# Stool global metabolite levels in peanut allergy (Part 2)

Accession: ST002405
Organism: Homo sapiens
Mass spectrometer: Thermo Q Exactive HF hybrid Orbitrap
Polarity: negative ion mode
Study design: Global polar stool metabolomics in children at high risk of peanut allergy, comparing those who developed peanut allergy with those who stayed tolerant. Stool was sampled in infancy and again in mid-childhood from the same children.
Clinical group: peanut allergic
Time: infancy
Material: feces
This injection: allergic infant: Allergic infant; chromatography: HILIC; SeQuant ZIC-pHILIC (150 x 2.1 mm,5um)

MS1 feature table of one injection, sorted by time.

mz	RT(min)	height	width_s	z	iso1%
76.9869	0.05	1.4e5	6	-	-
165.0762	0.05	1.1e5	7	-	-
161.0086	0.05	4.9e4	6	-	-
151.0607	0.05	4.6e4	10	-	-
174.9854	0.08	3.7e5	7	-	-
207.0505	0.08	1.9e5	8	-	-
209.0662	0.08	1.7e5	8	-	-
158.0817	0.08	5.9e4	12	-	-
138.0554	0.08	5.4e4	8	-	-
132.0560	0.08	4.8e4	8	-	-
135.0443	0.10	1.8e5	13	-	-
157.0865	0.10	8.3e4	8	-	-
181.0713	0.10	5.4e4	8	-	-
144.9748	0.13	3.3e5	4	-	-
116.9277	0.13	2.9e5	5	-	-
96.9688	0.13	2.4e5	17	-	-
233.1041	0.13	2.0e5	10	1	11
145.0500	0.13	2.0e5	15	-	-
150.0554	0.13	1.3e5	14	-	-
171.1022	0.13	1.3e5	10	-	-
122.0240	0.13	1.2e5	11	-	-
199.0759	0.13	1.2e5	9	1	15
74.0237	0.13	1.2e5	12	-	-
165.0403	0.13	1.2e5	15	-	-
151.0394	0.13	1.1e5	15	-	-
233.1544	0.13	1.0e5	20	-	-
193.0713	0.13	9.6e4	9	-	-
128.0708	0.13	9.4e4	13	-	-
136.0395	0.13	8.3e4	11	-	-
297.2431	0.13	7.4e4	8	1	25
137.1037	0.13	7.3e4	10	-	-
152.0823	0.13	7.3e4	10	-	-
239.0592	0.13	7.2e4	14	-	-
123.0556	0.13	6.4e4	7	-	-
210.0880	0.13	6.3e4	9	-	-
160.0609	0.13	6.1e4	10	-	-
104.9992	0.13	6.0e4	7	-	-
121.0497	0.13	5.9e4	10	-	-
96.0081	0.13	5.9e4	5	-	-
134.0463	0.13	5.7e4	12	-	-
83.0129	0.13	5.6e4	9	-	-
124.0006	0.13	5.1e4	7	-	-
126.0554	0.13	5.1e4	31	-	-
140.0348	0.13	4.7e4	8	-	-
151.0506	0.13	4.6e4	16	-	-
154.0504	0.13	4.5e4	14	-	-
98.9655	0.13	4.4e4	14	-	-
98.0238	0.15	2.6e5	24	-	-
125.0349	0.15	2.1e5	16	-	-
171.1385	0.15	2.0e5	18	1	8
146.0241	0.15	1.5e5	8	-	-
199.1697	0.15	1.4e5	16	1	23
164.0711	0.15	1.4e5	12	-	-
129.0914	0.15	1.4e5	12	-	-
85.0284	0.15	1.2e5	18	-	-
128.0346	0.15	1.1e5	11	-	-
86.0237	0.15	7.9e4	17	-	-
80.0107	0.15	7.7e4	70	-	-
279.2329	0.15	7.3e4	9	-	-
179.0554	0.15	7.0e4	15	-	-
227.2013	0.15	5.0e4	12	-	-
85.9986	0.15	4.9e4	8	-	-
136.0398	0.17	6.1e4	11	-	-
131.0344	0.17	6.1e4	12	-	-
89.0084	0.20	1.8e5	8	-	-
93.0003	0.20	1.3e5	16	-	-
117.0186	0.20	5.8e4	21	-	-
116.9278	0.23	1.0e5	14	-	-
128.0710	0.23	6.6e4	16	-	-
92.0206	0.23	5.2e4	38	-	-
89.0081	0.26	1.4e5	11	-	-
89.0383	0.26	1.3e5	11	-	-
103.0391	0.34	6.1e4	13	-	-
162.9594	0.41	1.2e5	20	-	-
89.0079	0.41	8.2e4	14	-	-
124.0396	0.41	4.9e4	8	-	-
87.0077	0.48	8.9e4	93	-	-
102.0551	0.56	1.1e5	23	-	-
91.0389	0.59	3.3e5	28	-	-
143.0707	0.68	5.4e4	98	-	-
107.0353	0.70	5.4e4	11	-	-
132.0560	0.70	4.6e4	23	-	-
83.0240	0.72	8.9e4	31	-	-
109.0399	0.72	8.4e4	62	-	-
103.9980	0.96	4.4e4	40	-	-
129.0549	1.21	4.9e4	58	-	-
103.9980	1.21	4.5e4	24	-	-
107.0354	1.23	4.7e4	12	-	-
90.9703	1.25	6.3e4	63	-	-
116.0708	1.35	1.1e5	17	-	-
80.0107	1.37	6.6e4	13	-	-
169.0977	1.37	4.8e4	129	-	-
91.0389	1.55	2.2e5	64	-	-
112.0507	1.55	6.1e4	46	-	-
166.9568	1.58	2.8e5	142	-	-
111.0191	1.60	1.3e5	68	-	-
103.9979	1.62	5.4e4	27	-	-
116.0708	1.71	9.8e4	72	-	-
92.0206	1.85	7.3e4	135	-	-
90.0267	1.85	5.2e4	70	-	-
114.9354	1.89	4.5e4	19	-	-
109.0398	2.03	4.9e4	9	-	-
95.9792	2.05	5.6e4	13	1	12
122.9666	2.07	2.6e5	132	-	-
103.9980	2.07	5.0e4	30	-	-
95.9791	2.07	4.6e4	107	-	-
228.9316	2.09	2.6e5	137	-	-
400.8676	2.09	8.8e4	144	-	-
294.9034	2.12	1.5e5	140	-	-
93.0003	2.16	4.9e4	54	-	-
172.9573	2.16	4.7e4	58	-	-
162.9595	2.18	1.6e5	148	-	-
272.9216	2.18	6.7e4	132	-	-
109.0398	2.23	8.2e4	17	-	-
132.0559	2.23	4.4e4	11	-	-
90.9703	2.25	7.2e4	74	-	-
107.0354	2.27	7.0e4	9	-	-
112.0507	2.32	5.4e4	37	-	-
169.0977	2.41	5.2e4	24	-	-
91.0389	2.43	1.3e5	13	-	-
334.8960	2.45	9.1e4	146	-	-
83.0240	2.47	1.2e5	21	-	-
109.0398	2.47	8.4e4	26	-	-
107.0353	2.47	5.9e4	16	-	-
92.0243	2.47	5.1e4	110	-	-
74.9897	2.49	6.6e4	130	-	-
103.9979	2.49	5.5e4	30	1	15
184.9674	2.52	1.3e5	117	-	-
80.0107	2.61	7.7e4	79	-	-
132.0560	2.63	5.8e4	25	-	-
220.1784	2.65	1.6e5	169	-	-
563.5047	2.68	1.1e5	15	1	38
394.1735	2.68	5.6e4	16	2	68
527.3051	2.70	7.5e4	20	-	-
561.4892	2.70	5.6e4	13	-	-
655.5308	2.72	3.3e5	15	1	42
300.1401	2.72	2.8e5	17	2	26
278.2252	2.72	2.4e5	12	2	43
653.5155	2.72	1.7e5	14	1	42
373.1681	2.72	1.7e5	17	2	35
301.1296	2.72	1.6e5	16	-	-
537.4888	2.72	6.5e4	12	-	-
629.5160	2.72	4.7e4	15	1	61
301.1479	2.72	4.5e4	14	-	-
463.2889	2.72	4.5e4	10	-	-
573.3283	2.72	4.5e4	14	1	36
281.1323	2.75	3.2e5	15	2	33
339.1999	2.75	3.2e5	14	1	17
481.2993	2.75	3.1e5	17	1	27
307.1298	2.75	2.9e5	14	2	39
337.3111	2.75	2.6e5	16	-	-
309.1454	2.75	2.2e5	12	2	46
310.1351	2.75	1.8e5	17	-	-
281.1224	2.75	1.3e5	15	-	-
294.1220	2.75	1.2e5	14	-	-
657.5468	2.75	1.1e5	15	1	53
293.1321	2.75	9.6e4	14	2	27
677.5152	2.75	8.3e4	16	1	53
531.3176	2.75	5.3e4	14	-	-
295.1297	2.78	2.1e5	11	2	30
279.1165	2.78	1.9e5	14	2	35
557.3153	2.78	1.7e5	18	1	36
541.3206	2.78	9.2e4	12	-	-
365.3425	2.78	8.0e4	15	1	25
574.3135	2.78	5.7e4	13	-	-
307.2640	2.81	2.4e5	15	-	-
321.1743	2.81	1.3e5	15	-	-
295.2642	2.81	1.3e5	19	-	-
302.1374	2.81	1.0e5	17	-	-
165.0404	2.81	7.5e4	15	-	-
300.1220	2.81	7.4e4	13	-	-
313.1646	2.81	5.8e4	10	-	-
359.1533	2.81	4.4e4	10	-	-
288.1126	2.84	1.3e5	16	-	-
318.1323	2.84	1.2e5	15	-	-
352.1627	2.84	9.9e4	18	-	-
587.2891	2.84	8.1e4	14	-	-
265.1479	2.84	7.0e4	17	-	-
342.2644	2.84	6.5e4	12	-	-
317.1245	2.84	6.5e4	14	-	-
285.0986	2.84	6.0e4	6	-	-
301.2171	2.84	5.7e4	5	-	-
493.2626	2.84	5.6e4	11	-	-
255.3058	2.84	5.6e4	10	-	-
583.2560	2.86	3.5e5	16	-	-
286.1061	2.86	3.5e5	13	2	27
269.2485	2.86	3.1e5	15	-	-
289.1198	2.86	3.0e5	15	2	30
312.1721	2.86	3.0e5	17	-	-
325.1400	2.86	2.5e5	21	2	35
273.0800	2.86	2.4e5	12	-	-
495.2785	2.86	2.3e5	16	1	26
343.2275	2.86	2.0e5	12	-	-
499.3105	2.86	1.7e5	13	1	38
326.1795	2.86	1.5e5	12	1	33
555.2997	2.86	1.4e5	15	-	-
252.0928	2.86	1.4e5	10	-	-
323.1243	2.86	1.3e5	14	-	-
555.3359	2.86	1.3e5	12	1	29
309.1271	2.86	1.2e5	19	-	-
